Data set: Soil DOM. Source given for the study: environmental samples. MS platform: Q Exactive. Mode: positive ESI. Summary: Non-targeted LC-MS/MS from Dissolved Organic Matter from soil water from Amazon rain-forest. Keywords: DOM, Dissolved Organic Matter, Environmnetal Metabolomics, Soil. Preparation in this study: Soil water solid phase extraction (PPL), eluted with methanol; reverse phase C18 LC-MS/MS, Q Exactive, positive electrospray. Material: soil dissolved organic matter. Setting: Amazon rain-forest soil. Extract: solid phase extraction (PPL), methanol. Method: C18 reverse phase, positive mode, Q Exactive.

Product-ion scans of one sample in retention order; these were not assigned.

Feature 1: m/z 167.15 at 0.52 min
84.959 100
102.970 26
120.980 15
125.986 3
143.996 8
167.154 39

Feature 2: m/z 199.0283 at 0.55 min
78.997 5
97.007 20
106.991 49
125.002 100
148.018 2
158.002 56
176.013 31

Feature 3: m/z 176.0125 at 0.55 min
78.997 5
97.007 27
106.991 45
125.002 100
130.007 2
148.018 5
158.002 27
176.013 16

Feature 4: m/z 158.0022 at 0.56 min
78.997 14
97.007 47
106.991 62
125.002 100
130.007 2
148.018 2
158.002 3

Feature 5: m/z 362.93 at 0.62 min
80.948 82
82.945 60
96.921 33
203.052 34
301.155 31
303.130 38
319.165 57
331.126 50
345.107 29
345.144 100

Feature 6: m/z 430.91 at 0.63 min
86.060 32
110.060 49
112.075 35
128.919 31
152.070 46
231.974 34
325.115 36
409.318 39
413.090 53
413.170 100

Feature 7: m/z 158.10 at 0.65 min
78.997 10
84.959 7
97.007 44
106.991 55
114.091 2
125.002 100
126.054 3
130.007 2
140.106 2
148.018 3

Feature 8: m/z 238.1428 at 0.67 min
91.054 3
107.085 2
119.049 5
165.054 38
178.083 2
179.069 12
206.092 2
220.097 3
220.133 2
238.142 100

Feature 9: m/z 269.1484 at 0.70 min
127.086 1
139.086 5
156.101 1
164.920 1
209.128 1
223.143 1
233.127 1
251.108 1
251.138 17
269.148 100

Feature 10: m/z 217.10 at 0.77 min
114.055 3
134.852 8
144.997 2
161.969 1
175.879 6
193.889 27
199.106 2
203.015 4
211.901 3
217.104 100

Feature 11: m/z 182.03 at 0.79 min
80.945 4
116.966 18
130.981 14
131.953 2
144.997 9
153.907 4
156.997 6
159.012 100
168.894 4

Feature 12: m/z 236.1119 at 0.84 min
84.044 4
111.044 2
117.054 5
126.054 11
138.054 9
140.069 3
144.065 5
159.065 100
168.065 6
186.075 4

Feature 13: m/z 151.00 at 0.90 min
89.059 100
100.024 5
105.003 4
106.976 5
107.070 4
115.981 4
118.983 6
127.989 3
128.018 10
133.085 3

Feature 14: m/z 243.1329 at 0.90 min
81.070 11
84.044 2
96.080 5
98.096 100
164.106 7
181.133 33
225.122 16
226.106 4
243.133 44

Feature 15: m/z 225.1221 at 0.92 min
81.070 11
84.044 4
96.080 5
98.096 90
138.076 6
164.106 8
181.132 19
207.074 5
207.111 7
225.122 100

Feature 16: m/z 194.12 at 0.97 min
88.021 1
107.049 4
135.043 49
136.086 2
150.101 2
170.972 2
171.026 3
176.068 2
177.114 2
194.116 100

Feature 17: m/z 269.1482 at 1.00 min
139.086 9
156.101 1
165.102 1
209.090 1
209.128 1
223.142 2
233.127 1
251.099 3
251.138 32
269.148 100

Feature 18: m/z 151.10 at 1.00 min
89.059 100
107.070 4
128.019 3
133.085 3

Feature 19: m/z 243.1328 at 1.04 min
81.070 9
96.080 6
98.096 68
164.106 7
180.088 5
181.133 25
183.111 5
225.122 21
226.106 6
243.133 100

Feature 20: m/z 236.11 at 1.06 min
95.048 4
117.054 4
150.090 5
159.065 100
176.069 4
176.106 7
192.100 4
193.096 8
218.080 6
218.115 13

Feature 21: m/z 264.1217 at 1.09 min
100.112 4
136.075 2
181.902 2
204.101 2
218.117 2
219.076 2
246.087 3
246.112 5
247.071 2
264.122 100

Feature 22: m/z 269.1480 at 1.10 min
139.086 7
156.101 2
165.102 1
181.060 1
195.076 1
209.128 7
223.144 1
251.100 4
251.138 25
269.149 100

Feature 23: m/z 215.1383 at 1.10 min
81.070 13
98.096 53
100.039 17
116.070 7
156.064 7
173.091 23
180.100 6
197.128 14
198.111 64
215.138 100

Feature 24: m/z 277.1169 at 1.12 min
140.070 1
172.096 2
215.116 1
217.096 3
231.113 2
233.127 5
249.123 1
259.076 2
259.107 7
277.118 100

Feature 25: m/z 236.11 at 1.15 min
117.054 4
150.090 4
159.065 100
166.070 3
176.069 4
176.106 6
190.121 4
218.080 5
218.096 3
218.116 14

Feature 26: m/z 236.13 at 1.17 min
117.054 1
150.090 1
159.064 35
176.106 2
178.085 2
190.122 3
218.078 1
218.096 1
218.116 6
236.127 100

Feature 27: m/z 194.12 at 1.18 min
107.048 2
135.043 40
136.086 3
141.969 3
149.059 2
170.972 2
176.069 3
176.083 3
177.112 3
194.116 100

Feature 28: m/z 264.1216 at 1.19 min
181.902 1
202.122 1
218.095 1
218.117 2
220.134 1
246.087 3
246.112 6
246.150 1
247.070 2
264.122 100

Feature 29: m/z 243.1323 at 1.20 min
81.070 10
96.080 5
98.096 100
164.106 8
181.133 28
225.122 21
226.106 5
243.134 54

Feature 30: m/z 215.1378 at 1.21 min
81.070 11
98.096 58
100.039 25
115.122 5
118.049 10
173.091 17
180.101 9
197.127 12
198.111 89
215.138 100

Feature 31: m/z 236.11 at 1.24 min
159.065 100
168.064 2
176.069 2
176.106 5
218.081 5
218.115 9

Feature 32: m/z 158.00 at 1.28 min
78.997 11
88.075 2
97.007 43
98.060 2
102.091 2
106.991 56
112.075 7
116.070 4
125.002 100
148.018 3

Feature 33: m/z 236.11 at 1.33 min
159.064 100
176.106 4
218.080 5
218.114 8

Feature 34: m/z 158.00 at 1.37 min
78.997 13
88.075 2
97.007 47
98.060 3
106.991 58
112.075 6
116.070 4
125.002 100
140.070 2
158.002 2

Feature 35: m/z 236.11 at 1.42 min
117.054 2
159.065 100
176.106 5
190.122 2
218.095 2
218.115 8

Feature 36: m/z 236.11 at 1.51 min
159.065 100
176.106 2
218.115 8

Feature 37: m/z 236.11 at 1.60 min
117.054 2
159.065 100
177.053 2
190.085 2
218.116 6

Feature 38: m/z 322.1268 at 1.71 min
107.073 12
120.080 3
192.101 42
234.148 9
260.126 3
278.138 74
304.087 3
304.122 14
305.113 3
322.131 100

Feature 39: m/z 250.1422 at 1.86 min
91.054 1
176.069 1
178.085 1
188.106 1
190.122 2
208.954 3
214.087 1
232.096 3
232.132 12
250.143 100

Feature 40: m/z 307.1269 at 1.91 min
229.280 1
245.128 4
247.106 2
261.122 4
263.137 5
287.942 1
289.080 4
289.117 15
289.152 4
307.128 100

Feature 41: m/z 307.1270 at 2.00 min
111.044 2
245.128 1
247.106 4
261.122 4
263.138 4
271.105 3
289.082 4
289.118 15
289.155 2
307.128 100

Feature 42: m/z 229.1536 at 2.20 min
81.070 15
86.096 10
98.096 64
100.039 19
115.038 39
116.070 17
132.065 9
211.142 9
212.127 100
229.154 94

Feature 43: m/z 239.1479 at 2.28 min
89.059 100
107.070 2
133.085 43
151.096 3
166.058 2
177.112 4
195.122 2

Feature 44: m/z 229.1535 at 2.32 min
81.070 15
86.096 16
98.096 64
100.039 18
115.038 36
116.070 23
132.065 13
211.144 8
212.127 100
229.154 100

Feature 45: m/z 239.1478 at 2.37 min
89.059 100
107.070 3
133.085 45
151.096 4
177.112 4
195.122 3
239.146 10

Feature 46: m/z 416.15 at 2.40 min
245.080 23
289.105 32
317.100 26
335.111 54
353.085 26
353.122 27
363.106 50
381.078 35
381.119 100
399.128 39

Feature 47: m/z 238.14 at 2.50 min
165.054 100
220.094 5
238.142 69

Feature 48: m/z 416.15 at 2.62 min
275.090 32
317.101 54
321.094 31
335.111 65
353.086 29
353.121 30
363.106 81
381.070 56
381.119 100
399.126 34

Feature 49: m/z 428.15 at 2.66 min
130.159 27
283.094 27
319.116 29
329.101 31
347.111 40
365.123 29
375.106 57
393.077 30
393.116 100
411.132 53

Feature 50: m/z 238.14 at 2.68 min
165.054 100
220.096 2
238.142 59

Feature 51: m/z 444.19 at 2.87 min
345.095 36
363.105 80
373.129 37
381.116 47
391.097 55
391.146 35
409.108 100
409.151 43
427.122 53
444.192 84

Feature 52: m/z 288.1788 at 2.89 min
97.064 13
112.075 8
113.059 15
130.086 9
158.080 9
176.091 12
230.138 84
232.117 21
244.153 14
288.182 100

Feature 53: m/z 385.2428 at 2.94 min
114.054 20
124.075 12
126.054 36
140.070 18
142.086 13
152.070 100
170.080 46
296.195 16
324.190 13
341.218 22

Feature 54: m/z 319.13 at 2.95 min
259.106 1
261.129 14
275.173 1
301.116 3
301.152 2
319.134 100

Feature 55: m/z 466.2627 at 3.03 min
97.064 15
99.044 15
112.112 8
113.059 7
130.122 5
130.159 7
143.070 9
148.132 100
288.179 12
466.264 43

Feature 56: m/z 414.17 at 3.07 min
201.090 31
333.095 44
333.130 45
351.106 55
361.085 40
361.131 58
379.100 100
379.138 100
397.105 64
397.150 34

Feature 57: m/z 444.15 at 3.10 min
345.100 34
345.132 48
363.105 49
363.141 32
373.130 32
381.118 57
391.095 53
391.144 34
409.106 100
409.151 40

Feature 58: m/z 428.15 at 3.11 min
259.095 32
287.090 34
301.105 35
329.100 33
347.111 62
365.120 48
375.101 61
375.147 44
393.115 100
411.124 74

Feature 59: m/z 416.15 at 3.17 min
243.100 23
289.106 29
317.101 23
317.136 29
335.111 62
353.121 50
363.105 73
363.144 37
381.117 100
399.126 33

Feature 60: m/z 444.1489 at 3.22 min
345.095 49
363.105 68
363.144 51
381.114 60
391.093 69
391.145 57
409.104 100
409.150 58
427.117 46
444.156 81
